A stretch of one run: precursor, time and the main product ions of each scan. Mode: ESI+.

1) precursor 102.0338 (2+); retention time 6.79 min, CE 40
[56.965,1.00] [58.505,0.09] [67.510,0.47] [76.515,0.51] [79.018,0.23] [85.521,0.08] [88.023,0.33] [97.029,0.04]

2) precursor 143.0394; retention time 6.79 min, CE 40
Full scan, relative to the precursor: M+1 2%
[56.965,0.17] [79.018,0.07] [84.960,1.00] [88.023,0.10] [97.008,0.20] [102.970,0.25] [120.023,0.27] [120.981,0.15]

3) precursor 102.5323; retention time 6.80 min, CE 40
[56.965,1.00] [79.018,0.24] [88.023,0.32]

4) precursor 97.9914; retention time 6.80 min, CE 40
[56.965,0.15] [72.937,0.18] [77.999,0.06] [86.007,0.05] [87.004,1.00] [90.948,0.11] [96.009,0.24]

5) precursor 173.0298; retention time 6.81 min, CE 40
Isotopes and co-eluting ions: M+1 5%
[71.929,0.12] [89.940,0.10] [90.903,0.32] [97.008,0.13] [99.003,0.41] [122.019,1.00] [125.961,0.20] [148.977,0.31] [149.940,0.17] [150.014,0.66]

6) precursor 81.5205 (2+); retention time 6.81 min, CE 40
[56.965,1.00] [58.505,0.07] [67.510,0.38] [71.029,0.10] [76.515,0.46] [85.520,0.12]

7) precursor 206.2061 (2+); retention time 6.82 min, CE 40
[58.065,1.00] [74.060,0.09] [140.143,0.23] [159.149,0.04] [272.270,0.13]

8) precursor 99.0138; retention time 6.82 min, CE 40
[56.965,1.00] [72.937,0.15] [79.018,0.14] [87.004,0.56] [88.004,0.04] [88.023,0.22] [96.009,0.16] [97.010,0.09]

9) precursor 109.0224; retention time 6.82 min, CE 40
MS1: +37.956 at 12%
[72.937,0.06] [77.999,0.05] [86.006,0.12] [87.004,1.00] [96.009,0.24]

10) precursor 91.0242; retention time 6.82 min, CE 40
[56.965,1.00] [79.018,0.05] [88.023,0.09]

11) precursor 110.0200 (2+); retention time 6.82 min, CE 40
[56.965,0.05] [72.937,0.04] [77.999,0.05] [87.004,1.00] [87.506,0.05] [88.023,0.05] [96.009,0.28] [97.010,0.04] [113.963,0.25] [131.974,0.20]

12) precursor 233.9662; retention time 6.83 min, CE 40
[74.060,1.00] [84.960,0.53] [135.046,0.26] [228.958,0.28]

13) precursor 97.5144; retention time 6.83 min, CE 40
[56.050,0.08] [56.965,0.36] [72.937,0.15] [77.999,0.06] [86.006,0.12] [87.004,1.00] [90.948,0.11] [96.009,0.19]

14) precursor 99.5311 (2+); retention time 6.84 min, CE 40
[56.965,1.00] [58.505,0.10] [67.510,0.35] [76.515,0.52] [79.018,0.18] [85.521,0.19] [87.004,0.27] [88.023,0.37] [96.010,0.17] [113.964,0.22]

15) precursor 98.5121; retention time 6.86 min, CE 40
[56.965,0.64] [72.937,0.19] [79.018,0.11] [87.004,1.00] [88.004,0.07] [88.023,0.13] [90.948,0.10] [96.009,0.27]

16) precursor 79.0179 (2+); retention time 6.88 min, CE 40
[56.965,1.00] [58.505,0.04] [67.510,0.34] [76.515,0.51] [85.521,0.09] [88.023,0.04]

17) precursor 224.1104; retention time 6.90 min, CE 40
[56.943,0.28] [72.937,0.25] [113.963,1.00] [114.949,0.16] [131.974,0.82] [155.975,0.28] [159.969,0.23] [176.981,0.19] [177.958,0.15]

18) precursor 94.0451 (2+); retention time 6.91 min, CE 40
[59.521,0.23] [68.527,0.13] [71.029,1.00] [71.530,0.13] [72.028,0.07] [80.034,0.44] [80.535,0.06] [81.033,0.04] [100.024,0.04]

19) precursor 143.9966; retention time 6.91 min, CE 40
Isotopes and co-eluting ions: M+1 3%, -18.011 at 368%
[56.965,0.21] [78.997,0.05] [79.018,0.08] [84.960,1.00] [88.023,0.11] [97.008,0.19] [102.970,0.27] [120.023,0.13] [120.981,0.14] [122.019,0.41]

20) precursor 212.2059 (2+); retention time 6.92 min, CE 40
[58.065,1.00] [84.959,0.15] [123.116,0.10] [140.143,0.17] [284.270,0.19]

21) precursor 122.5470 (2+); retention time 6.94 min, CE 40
[56.965,0.96] [58.505,0.10] [67.510,0.48] [70.013,0.08] [76.515,0.46] [79.018,0.90] [85.521,0.06] [88.023,1.00] [88.525,0.05] [97.029,0.09]

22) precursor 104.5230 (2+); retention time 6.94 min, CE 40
[56.965,0.18] [58.066,0.18] [60.501,0.08] [60.958,1.00] [69.506,0.55] [78.512,0.52] [81.014,0.22] [84.960,0.10] [87.517,0.11] [90.020,0.35]

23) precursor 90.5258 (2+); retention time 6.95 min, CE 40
[56.965,1.00] [58.505,0.09] [67.510,0.42] [76.515,0.54] [79.018,0.06] [85.521,0.10] [88.023,0.13]

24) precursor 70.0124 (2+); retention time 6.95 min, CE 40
[56.965,1.00] [67.510,0.34] [71.625,0.09] [76.515,0.23] [105.128,0.09]

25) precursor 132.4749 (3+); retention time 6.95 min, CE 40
[56.965,0.46] [72.937,0.53] [76.515,0.54] [86.097,0.41] [88.004,0.79] [88.023,0.40] [89.002,0.72] [97.010,1.00] [98.007,0.93] [122.019,0.44]

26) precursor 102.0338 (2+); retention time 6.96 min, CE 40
[56.965,1.00] [58.505,0.08] [67.510,0.45] [76.515,0.53] [79.018,0.26] [85.521,0.08] [88.023,0.39] [97.028,0.04]

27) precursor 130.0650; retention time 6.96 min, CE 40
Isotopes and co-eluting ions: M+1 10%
[87.004,0.01] [130.065,1.00]

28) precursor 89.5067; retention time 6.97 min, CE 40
[56.965,1.00] [79.018,0.10] [87.004,0.06]

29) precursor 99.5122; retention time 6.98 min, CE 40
[56.965,1.00] [72.937,0.06] [77.013,0.06] [79.018,0.17] [87.004,0.32] [88.023,0.25] [96.009,0.05] [97.010,0.04]

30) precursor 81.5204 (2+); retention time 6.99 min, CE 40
[56.965,1.00] [67.510,0.46] [71.029,0.09] [76.515,0.55] [85.521,0.14]

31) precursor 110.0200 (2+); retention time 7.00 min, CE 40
[56.965,0.06] [72.937,0.06] [76.515,0.06] [87.004,1.00] [87.506,0.05] [88.023,0.05] [96.009,0.25] [97.009,0.05] [113.963,0.29] [131.974,0.20]

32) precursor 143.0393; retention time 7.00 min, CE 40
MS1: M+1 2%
[56.965,0.22] [79.018,0.24] [84.960,1.00] [88.023,0.29] [97.008,0.22] [102.970,0.28] [120.023,0.26] [120.981,0.14]

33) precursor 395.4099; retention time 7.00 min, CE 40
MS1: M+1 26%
[58.065,1.00] [202.077,0.45] [252.282,0.42] [350.169,0.44] [355.394,0.45] [359.273,0.40] [395.406,0.55]

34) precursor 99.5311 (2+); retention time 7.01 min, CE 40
[56.965,1.00] [67.510,0.48] [76.515,0.61] [79.018,0.17] [85.520,0.22] [87.004,0.41] [88.023,0.28] [96.010,0.15] [113.963,0.20] [131.974,0.14]

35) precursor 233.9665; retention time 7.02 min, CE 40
[50.422,0.48] [72.468,0.54] [82.192,0.51] [83.929,0.50] [84.959,1.00] [86.137,0.50] [109.927,0.49]

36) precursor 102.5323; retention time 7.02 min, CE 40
[56.965,1.00] [79.018,0.25] [88.023,0.33]

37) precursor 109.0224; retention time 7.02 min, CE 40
[72.937,0.05] [86.006,0.11] [87.004,1.00] [96.009,0.26]

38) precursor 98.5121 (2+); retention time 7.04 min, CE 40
[56.965,0.70] [67.510,0.22] [72.937,0.18] [76.515,0.37] [85.521,0.14] [87.004,1.00] [88.023,0.25] [96.009,0.35] [113.963,0.52] [131.974,0.37]

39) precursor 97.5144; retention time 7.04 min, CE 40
[56.050,0.22] [56.965,0.46] [72.937,0.13] [86.006,0.14] [87.004,1.00] [90.948,0.05] [96.009,0.27]

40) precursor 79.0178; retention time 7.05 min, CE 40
[56.965,1.00] [58.505,0.05] [67.510,0.35] [76.515,0.44]

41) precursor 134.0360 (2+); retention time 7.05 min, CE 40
[55.055,0.43] [56.965,1.00] [61.860,0.10] [67.510,0.12] [78.512,0.09] [84.961,0.12] [116.002,0.11]

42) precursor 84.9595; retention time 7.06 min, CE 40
[56.050,1.00] [56.965,0.85] [57.034,0.28] [68.025,0.30] [84.960,0.58]

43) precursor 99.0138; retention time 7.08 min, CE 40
[56.965,1.00] [72.937,0.19] [79.018,0.23] [87.004,0.62] [88.004,0.05] [88.023,0.28] [90.948,0.13] [92.078,0.04] [96.009,0.21]

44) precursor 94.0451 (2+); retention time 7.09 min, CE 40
[59.521,0.24] [68.527,0.15] [71.029,1.00] [71.530,0.13] [72.028,0.06] [80.034,0.55] [80.535,0.09] [82.537,0.04] [100.024,0.04] [118.035,0.04]

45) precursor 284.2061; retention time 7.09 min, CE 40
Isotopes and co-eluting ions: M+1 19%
[76.986,1.00] [131.937,0.85] [246.095,0.77] [252.947,0.80]

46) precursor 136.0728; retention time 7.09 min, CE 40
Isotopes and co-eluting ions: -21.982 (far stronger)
[56.965,1.00] [117.023,0.62]

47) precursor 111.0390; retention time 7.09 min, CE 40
[56.965,0.49] [72.937,0.10] [77.013,0.08] [79.018,0.17] [86.018,0.12] [87.004,1.00] [88.004,0.13] [88.023,0.32] [96.010,0.35] [97.010,0.27]

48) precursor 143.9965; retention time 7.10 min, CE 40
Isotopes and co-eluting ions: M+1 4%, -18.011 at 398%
[56.965,0.22] [79.018,0.12] [84.960,1.00] [88.023,0.14] [97.008,0.26] [102.970,0.25] [120.023,0.15] [120.981,0.14] [121.966,0.07] [122.019,0.49]

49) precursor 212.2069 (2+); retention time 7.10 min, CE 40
[58.066,1.00] [61.053,0.06] [84.960,0.30] [88.953,0.11] [104.974,0.06] [140.143,0.09] [143.996,0.06] [154.570,0.06] [198.257,0.06] [284.270,0.09]

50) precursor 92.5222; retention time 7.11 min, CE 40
[56.965,0.21] [58.961,0.10] [60.958,1.00] [90.020,0.06]

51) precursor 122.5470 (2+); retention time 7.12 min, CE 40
[56.965,0.90] [58.505,0.09] [67.510,0.42] [70.013,0.08] [76.515,0.45] [79.018,0.81] [85.520,0.06] [88.023,1.00] [88.525,0.05] [97.029,0.09]

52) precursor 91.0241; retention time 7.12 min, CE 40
[56.965,1.00] [79.018,0.07] [88.023,0.11]

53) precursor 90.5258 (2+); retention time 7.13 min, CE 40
[56.965,1.00] [58.505,0.07] [67.510,0.41] [76.515,0.57] [79.018,0.07] [85.521,0.09] [88.023,0.13]

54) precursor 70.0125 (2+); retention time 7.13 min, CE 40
[56.002,0.12] [56.965,1.00] [61.656,0.13] [64.853,0.12] [67.510,0.15] [84.815,0.15] [136.177,0.14]

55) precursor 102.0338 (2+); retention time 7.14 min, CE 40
[56.965,1.00] [58.505,0.09] [67.510,0.47] [76.515,0.53] [79.018,0.30] [85.521,0.07] [88.023,0.37] [97.028,0.06]

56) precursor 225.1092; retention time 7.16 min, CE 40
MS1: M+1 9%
[56.943,0.35] [66.918,0.33] [84.959,1.00] [96.029,0.45] [116.972,0.43] [117.980,0.46] [131.974,0.55] [179.118,0.49] [184.969,0.45] [225.110,0.88]

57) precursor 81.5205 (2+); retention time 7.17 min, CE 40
[56.965,1.00] [58.505,0.09] [67.510,0.32] [68.527,0.07] [71.029,0.13] [76.515,0.53] [85.520,0.17]

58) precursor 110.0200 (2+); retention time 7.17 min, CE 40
[56.965,0.06] [72.937,0.05] [76.515,0.05] [77.999,0.05] [79.018,0.05] [87.004,1.00] [87.506,0.05] [96.009,0.23] [113.963,0.27] [131.974,0.21]

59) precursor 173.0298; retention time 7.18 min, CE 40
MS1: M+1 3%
[71.929,0.16] [90.903,0.26] [97.008,0.12] [99.003,0.39] [107.951,0.12] [122.019,1.00] [125.961,0.19] [148.977,0.37] [149.940,0.19] [150.014,0.61]

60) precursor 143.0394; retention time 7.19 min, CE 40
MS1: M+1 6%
[56.965,0.29] [78.997,0.04] [79.018,0.23] [84.960,1.00] [88.023,0.33] [97.008,0.22] [97.029,0.04] [102.970,0.28] [120.024,0.30] [120.981,0.15]

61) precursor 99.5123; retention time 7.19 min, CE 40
[56.965,1.00] [77.013,0.05] [79.018,0.12] [87.004,0.39] [88.023,0.33] [90.948,0.04] [96.009,0.07] [97.009,0.04]

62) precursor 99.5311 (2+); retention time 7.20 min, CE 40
[56.965,1.00] [67.510,0.40] [76.515,0.73] [79.018,0.15] [85.520,0.29] [87.004,0.29] [88.023,0.28] [96.009,0.07] [113.964,0.17] [131.975,0.12]

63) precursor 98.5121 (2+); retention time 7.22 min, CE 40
[56.965,0.68] [67.510,0.28] [72.937,0.13] [76.515,0.36] [79.018,0.18] [87.004,1.00] [88.023,0.14] [96.009,0.18] [113.963,0.44] [131.974,0.29]

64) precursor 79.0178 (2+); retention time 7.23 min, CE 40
[56.965,1.00] [60.045,0.06] [67.510,0.38] [76.515,0.45] [85.521,0.07]

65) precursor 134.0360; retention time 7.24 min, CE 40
[106.065,1.00]

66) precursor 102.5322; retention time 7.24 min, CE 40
[56.965,1.00] [79.018,0.24] [88.023,0.33]

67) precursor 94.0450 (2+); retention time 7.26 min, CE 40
[59.521,0.19] [68.527,0.16] [71.029,1.00] [71.530,0.13] [72.028,0.07] [80.034,0.52] [80.535,0.07] [100.024,0.04]

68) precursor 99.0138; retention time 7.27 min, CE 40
[56.965,1.00] [72.937,0.14] [79.018,0.19] [87.004,0.54] [88.023,0.24] [90.948,0.06] [96.009,0.18] [97.009,0.13]

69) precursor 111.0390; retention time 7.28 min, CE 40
[56.965,0.45] [72.937,0.07] [77.013,0.08] [79.018,0.13] [86.018,0.04] [87.004,1.00] [88.004,0.18] [88.023,0.16] [96.009,0.22] [97.010,0.20]

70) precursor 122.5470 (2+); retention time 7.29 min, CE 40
[56.965,0.92] [58.505,0.10] [67.510,0.45] [70.013,0.08] [76.515,0.46] [79.018,0.83] [85.521,0.05] [88.023,1.00] [88.525,0.05] [97.029,0.08]

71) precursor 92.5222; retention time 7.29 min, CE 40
[56.965,0.08] [58.961,0.12] [60.958,1.00] [68.881,0.05] [81.014,0.07]

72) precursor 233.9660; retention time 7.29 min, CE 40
[56.965,0.87] [84.959,1.00] [135.082,0.79] [164.038,0.78]

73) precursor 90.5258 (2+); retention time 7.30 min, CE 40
[56.965,1.00] [58.505,0.06] [67.510,0.41] [76.515,0.48] [79.018,0.08] [85.520,0.11] [88.023,0.10]

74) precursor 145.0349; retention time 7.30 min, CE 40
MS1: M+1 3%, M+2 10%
[56.965,0.05] [62.929,0.27] [78.997,0.07] [84.960,0.26] [97.008,0.25] [102.970,0.06] [121.966,0.38] [122.019,1.00]

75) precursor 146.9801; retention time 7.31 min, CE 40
[64.928,0.68] [78.997,0.04] [84.044,0.11] [84.960,0.06] [88.952,0.04] [97.008,0.22] [122.020,0.05] [123.964,1.00] [124.015,0.43] [142.025,0.13]

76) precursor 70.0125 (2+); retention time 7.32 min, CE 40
[52.187,0.15] [56.427,0.14] [56.965,1.00] [67.510,0.26] [76.515,0.19] [108.997,0.14] [134.466,0.15] [137.776,0.16]

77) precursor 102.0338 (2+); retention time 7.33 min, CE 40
[56.965,1.00] [58.505,0.08] [67.510,0.47] [76.515,0.50] [79.018,0.25] [85.521,0.08] [88.023,0.36]

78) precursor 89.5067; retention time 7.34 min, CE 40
[56.965,1.00] [79.018,0.09] [87.004,0.06]

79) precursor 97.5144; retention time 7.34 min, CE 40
[56.050,0.46] [56.965,0.50] [72.937,0.15] [74.998,0.06] [86.006,0.08] [87.004,1.00] [90.948,0.07] [96.009,0.24]

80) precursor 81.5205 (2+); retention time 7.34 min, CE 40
[56.965,1.00] [58.505,0.05] [67.510,0.48] [71.029,0.05] [76.515,0.56] [85.520,0.05]

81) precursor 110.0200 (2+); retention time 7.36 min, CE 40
[56.965,0.05] [72.937,0.05] [76.515,0.05] [77.999,0.05] [87.004,1.00] [87.506,0.06] [88.023,0.04] [96.009,0.23] [113.963,0.28] [131.974,0.21]

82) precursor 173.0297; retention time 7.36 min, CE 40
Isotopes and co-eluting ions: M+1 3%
[71.929,0.18] [89.940,0.13] [90.903,0.25] [97.008,0.14] [99.003,0.38] [122.019,1.00] [125.961,0.25] [148.977,0.31] [149.940,0.16] [150.014,0.72]

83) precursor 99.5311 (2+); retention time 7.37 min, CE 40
[56.965,1.00] [67.510,0.35] [76.515,0.46] [79.018,0.20] [85.521,0.18] [87.004,0.28] [88.023,0.29] [96.009,0.13] [97.010,0.08] [113.964,0.18]

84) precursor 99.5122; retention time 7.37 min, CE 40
[56.965,1.00] [79.018,0.21] [87.004,0.30] [88.023,0.29] [96.009,0.08] [97.009,0.05]

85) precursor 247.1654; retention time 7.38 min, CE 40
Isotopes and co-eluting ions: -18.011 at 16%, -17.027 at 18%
[56.989,0.12] [61.895,0.13] [90.126,0.13] [124.087,1.00]

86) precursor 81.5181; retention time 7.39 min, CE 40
[56.965,1.00] [71.029,0.06]

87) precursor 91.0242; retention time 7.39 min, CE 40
[56.965,1.00] [79.018,0.07] [88.023,0.11]

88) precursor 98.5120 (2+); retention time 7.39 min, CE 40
[56.965,0.75] [67.510,0.24] [72.937,0.20] [76.515,0.36] [87.004,1.00] [88.023,0.18] [90.948,0.16] [96.009,0.25] [113.964,0.55] [131.974,0.48]

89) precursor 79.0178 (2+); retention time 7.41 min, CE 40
[56.965,1.00] [60.045,0.05] [67.510,0.40] [76.515,0.58] [85.520,0.09]

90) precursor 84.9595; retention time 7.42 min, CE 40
[56.050,1.00] [56.965,0.71] [63.941,0.12] [68.024,0.21] [84.960,0.24]

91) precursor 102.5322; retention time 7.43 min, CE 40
[56.965,1.00] [79.018,0.21] [88.023,0.35] [97.028,0.04]

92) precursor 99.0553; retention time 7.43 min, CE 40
[56.965,1.00] [72.937,0.07] [79.018,0.22] [87.004,0.56] [88.024,0.23] [90.947,0.05] [96.010,0.07] [97.010,0.08]

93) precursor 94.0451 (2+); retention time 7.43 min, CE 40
[59.521,0.19] [68.526,0.16] [71.029,1.00] [71.530,0.14] [72.028,0.07] [80.034,0.50] [80.535,0.07] [81.033,0.04] [82.537,0.06] [100.024,0.05]

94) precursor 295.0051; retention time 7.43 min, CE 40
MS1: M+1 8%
[56.965,0.17] [123.911,0.10] [167.002,0.20] [185.012,1.00] [187.028,0.17] [203.024,0.22] [246.823,0.11] [248.974,0.23] [266.984,0.43]

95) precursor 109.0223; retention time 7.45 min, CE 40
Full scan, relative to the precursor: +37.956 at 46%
[72.937,0.05] [77.999,0.04] [86.007,0.10] [87.004,1.00] [96.009,0.27]

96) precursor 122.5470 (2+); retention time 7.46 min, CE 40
[56.965,0.91] [58.505,0.09] [67.510,0.44] [70.013,0.07] [76.515,0.46] [79.018,0.81] [85.521,0.06] [88.023,1.00] [88.525,0.05] [97.028,0.07]

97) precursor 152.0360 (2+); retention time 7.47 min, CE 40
[56.965,0.49] [91.054,0.27] [94.065,0.53] [105.003,0.13] [115.023,1.00] [118.035,0.15] [124.076,0.38] [128.019,0.14] [129.020,0.76] [138.025,0.30]

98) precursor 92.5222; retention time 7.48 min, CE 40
[58.961,0.12] [60.958,1.00] [69.506,0.58] [76.515,0.08] [77.513,0.07] [78.512,0.73] [81.541,0.07] [90.020,0.08]

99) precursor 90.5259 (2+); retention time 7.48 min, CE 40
[56.965,1.00] [58.505,0.07] [67.510,0.44] [76.515,0.57] [79.018,0.07] [85.521,0.09] [88.023,0.09]

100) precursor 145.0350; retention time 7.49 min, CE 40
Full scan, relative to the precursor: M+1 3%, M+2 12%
[56.965,0.05] [62.929,0.17] [78.997,0.07] [84.960,0.27] [91.054,0.05] [97.008,0.31] [99.003,0.06] [102.970,0.06] [121.966,0.23] [122.019,1.00]

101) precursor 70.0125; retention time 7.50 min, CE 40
[56.965,1.00]

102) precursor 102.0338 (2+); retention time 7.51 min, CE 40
[56.965,1.00] [58.505,0.12] [60.045,0.04] [67.510,0.51] [76.515,0.48] [79.018,0.34] [85.520,0.06] [88.023,0.30]

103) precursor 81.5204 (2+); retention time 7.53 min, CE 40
[56.965,1.00] [67.510,0.27] [71.029,0.05] [76.515,0.48]

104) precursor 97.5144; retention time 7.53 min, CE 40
[56.050,0.62] [56.965,0.55] [72.937,0.08] [86.007,0.06] [87.004,1.00] [96.009,0.30]

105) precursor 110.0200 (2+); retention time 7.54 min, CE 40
[56.965,0.05] [72.937,0.06] [76.515,0.06] [87.004,1.00] [87.506,0.05] [88.023,0.04] [96.009,0.27] [113.963,0.30] [131.974,0.21]

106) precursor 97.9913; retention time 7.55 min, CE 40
[56.050,0.22] [56.965,0.27] [72.937,0.16] [87.004,1.00] [90.948,0.09] [96.009,0.22]

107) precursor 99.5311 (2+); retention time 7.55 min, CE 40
[56.965,1.00] [58.505,0.08] [67.510,0.39] [76.515,0.65] [77.013,0.08] [79.018,0.09] [85.521,0.22] [87.004,0.33] [88.023,0.18] [113.963,0.09]

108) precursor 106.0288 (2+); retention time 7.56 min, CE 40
[64.955,1.00] [71.505,0.22] [74.674,0.26] [79.645,0.17] [80.510,0.20] [95.582,0.15]

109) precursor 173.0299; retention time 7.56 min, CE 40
[122.019,0.10] [128.049,0.15] [146.060,1.00] [150.014,0.06]

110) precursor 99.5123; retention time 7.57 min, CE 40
[56.965,1.00] [62.952,0.05] [79.018,0.24] [87.004,0.34] [88.023,0.30] [92.970,0.05] [96.010,0.05]

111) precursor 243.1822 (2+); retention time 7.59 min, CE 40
[59.439,0.26] [63.368,0.26] [78.583,0.26] [89.518,0.24] [102.091,1.00] [161.302,0.27] [180.858,0.27] [277.735,0.29] [350.066,0.34]

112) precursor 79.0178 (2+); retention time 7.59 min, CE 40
[56.965,1.00] [67.510,0.41] [76.515,0.41] [85.521,0.08]

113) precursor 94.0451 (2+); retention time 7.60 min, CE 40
[59.521,0.19] [68.527,0.16] [71.029,1.00] [71.530,0.13] [72.028,0.06] [80.034,0.60] [80.535,0.10] [82.537,0.05] [100.024,0.05]

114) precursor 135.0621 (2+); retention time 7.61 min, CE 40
[55.533,0.20] [56.965,1.00] [61.354,0.20] [63.799,0.20] [64.498,0.21] [73.065,0.23] [102.757,0.22] [112.046,0.28] [130.218,0.21] [198.016,0.29]

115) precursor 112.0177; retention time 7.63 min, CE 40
[56.965,1.00] [77.013,0.22] [79.018,0.22] [86.018,0.14] [88.004,0.34] [88.023,0.61] [89.002,0.16] [97.010,0.19] [98.007,0.63]

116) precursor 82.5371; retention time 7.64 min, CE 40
[56.050,0.37] [56.965,1.00] [61.029,0.16] [80.035,0.24]

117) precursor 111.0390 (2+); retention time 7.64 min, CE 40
[56.965,0.39] [76.515,0.38] [79.018,0.20] [85.520,0.22] [87.004,1.00] [88.023,0.25] [96.009,0.33] [97.010,0.22] [113.964,0.40] [131.974,0.23]

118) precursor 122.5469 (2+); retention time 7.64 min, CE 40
[56.965,1.00] [58.505,0.12] [67.510,0.48] [70.013,0.08] [76.515,0.48] [79.018,0.97] [85.521,0.05] [88.023,1.00] [88.525,0.04] [97.028,0.07]

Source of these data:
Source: Canis lupus familiaris
Acquired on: Thermo Q Exactive Orbitrap
Material: serum
Run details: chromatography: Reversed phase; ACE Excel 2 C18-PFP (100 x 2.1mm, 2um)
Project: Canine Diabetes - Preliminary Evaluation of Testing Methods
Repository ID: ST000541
